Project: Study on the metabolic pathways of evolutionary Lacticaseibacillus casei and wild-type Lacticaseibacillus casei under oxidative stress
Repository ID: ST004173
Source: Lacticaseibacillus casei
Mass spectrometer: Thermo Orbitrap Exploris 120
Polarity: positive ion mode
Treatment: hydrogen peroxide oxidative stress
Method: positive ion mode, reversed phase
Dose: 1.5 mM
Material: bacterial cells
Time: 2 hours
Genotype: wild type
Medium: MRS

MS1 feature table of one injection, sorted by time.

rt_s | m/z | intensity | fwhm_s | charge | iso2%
168 | 620.2778 | 4.7e6 | 2 | 1 | -
168 | 634.7786 | 2.2e6 | 3 | 2 | -
169 | 355.1615 | 3.0e6 | 3 | 1 | -
169 | 513.7273 | 3.0e6 | 3 | 2 | -
169 | 293.6817 | 2.2e6 | 2 | 2 | -
169 | 447.2326 | 2.1e6 | 3 | 2 | -
169 | 400.7171 | 2.0e6 | 2 | 2 | -
169 | 582.2889 | 3.2e6 | 4 | - | -
169 | 509.2332 | 6.6e6 | 2 | 2 | -
169 | 701.3591 | 3.6e6 | 2 | 1 | -
169 | 524.7627 | 3.6e6 | 2 | - | -
169 | 266.1298 | 3.1e6 | 2 | 2 | -
169 | 574.2721 | 2.3e6 | 3 | 3 | -
169 | 699.3322 | 2.3e6 | 2 | 1 | -
169 | 400.2195 | 8.0e6 | 3 | 1 | -
169 | 490.7250 | 6.7e6 | 2 | 2 | -
169 | 381.7112 | 5.2e6 | 2 | 2 | -
169 | 387.2244 | 3.0e6 | 2 | - | -
169 | 439.7278 | 2.6e6 | 2 | 2 | -
169 | 323.6722 | 2.2e6 | 4 | 2 | -
170 | 501.2673 | 1.4e7 | 2 | 1 | 4
170 | 419.2147 | 8.3e6 | 3 | 2 | -
170 | 669.3215 | 7.8e6 | 4 | 1 | -
170 | 552.2063 | 2.7e6 | 2 | 2 | -
170 | 335.1634 | 2.3e6 | 3 | 2 | -
170 | 251.1372 | 2.0e6 | 2 | - | -
170 | 247.1290 | 1.3e7 | 2 | 1 | -
170 | 399.1933 | 5.6e6 | 4 | 2 | -
170 | 642.3105 | 4.8e6 | 2 | 1 | -
170 | 786.3645 | 2.9e6 | 2 | 1 | -
170 | 477.2196 | 1.2e7 | 2 | 1 | -
170 | 441.7016 | 6.5e6 | 2 | 2 | -
170 | 357.2135 | 4.1e6 | 2 | 1 | -
170 | 470.2126 | 3.4e6 | 5 | 1 | -
170 | 390.1935 | 3.4e6 | 2 | 2 | -
170 | 598.2688 | 3.1e6 | 2 | 2 | -
170 | 418.7046 | 7.9e6 | 2 | - | -
170 | 526.2428 | 5.0e6 | 3 | 2 | -
170 | 167.0998 | 3.4e6 | 2 | 2 | -
170 | 315.1481 | 3.3e6 | 2 | 2 | -
